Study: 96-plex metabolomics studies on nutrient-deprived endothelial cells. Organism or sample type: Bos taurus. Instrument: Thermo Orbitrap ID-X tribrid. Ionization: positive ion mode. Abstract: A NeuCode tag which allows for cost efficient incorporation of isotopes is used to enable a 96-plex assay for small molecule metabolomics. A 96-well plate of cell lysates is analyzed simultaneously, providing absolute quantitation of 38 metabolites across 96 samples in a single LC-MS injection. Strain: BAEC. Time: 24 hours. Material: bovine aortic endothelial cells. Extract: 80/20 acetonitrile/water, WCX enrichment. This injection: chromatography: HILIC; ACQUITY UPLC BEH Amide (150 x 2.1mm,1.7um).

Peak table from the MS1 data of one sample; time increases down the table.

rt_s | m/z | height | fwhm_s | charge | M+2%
630 | 300.253 | 1.8e5 | 15 | - | -
630 | 299.252 | 1.8e5 | 13 | - | -
630 | 295.343 | 1.3e5 | 12 | - | -
631 | 217.151 | 2.0e5 | 9 | - | -
631 | 215.226 | 1.5e5 | 6 | - | -
631 | 209.208 | 1.5e5 | 8 | - | -
632 | 297.328 | 2.0e5 | 8 | 1 | -
632 | 235.251 | 1.1e5 | 14 | - | -
632 | 212.217 | 7.5e5 | 8 | 1 | -
632 | 212.214 | 2.6e5 | 8 | - | -
632 | 216.231 | 1.1e5 | 5 | - | -
633 | 294.313 | 2.4e5 | 20 | - | -
633 | 294.340 | 1.7e5 | 20 | - | -
633 | 293.328 | 1.7e5 | 9 | - | -
633 | 293.336 | 1.2e5 | 27 | - | -
633 | 239.262 | 1.5e5 | 9 | - | -
634 | 211.226 | 9.2e5 | 14 | 1 | -
634 | 210.220 | 5.1e5 | 9 | 1 | -
634 | 219.169 | 2.0e5 | 28 | - | -
634 | 219.247 | 1.2e5 | 20 | - | -
634 | 211.215 | 1.2e5 | 6 | - | -
635 | 301.275 | 6.5e5 | 6 | - | -
635 | 294.695 | 2.8e5 | 9 | - | -
635 | 294.315 | 1.6e5 | 16 | - | -
635 | 240.253 | 8.8e5 | 9 | - | -
635 | 237.240 | 6.8e5 | 14 | - | -
635 | 212.233 | 4.7e5 | 14 | 1 | -
635 | 218.202 | 1.2e5 | 11 | - | -
635 | 212.227 | 1.2e5 | 14 | - | -
636 | 295.321 | 2.6e5 | 13 | - | -
636 | 235.239 | 5.6e5 | 5 | - | -
636 | 241.200 | 2.4e5 | 5 | - | -
636 | 244.268 | 1.6e5 | 11 | - | -
637 | 218.240 | 2.7e5 | 16 | - | -
637 | 211.216 | 1.5e5 | 8 | - | -
638 | 238.249 | 4.5e5 | 8 | - | -
638 | 236.233 | 4.4e5 | 9 | - | -
638 | 238.246 | 2.7e5 | 11 | - | -
638 | 243.284 | 2.4e5 | 16 | - | -
638 | 238.305 | 2.1e5 | 17 | - | -
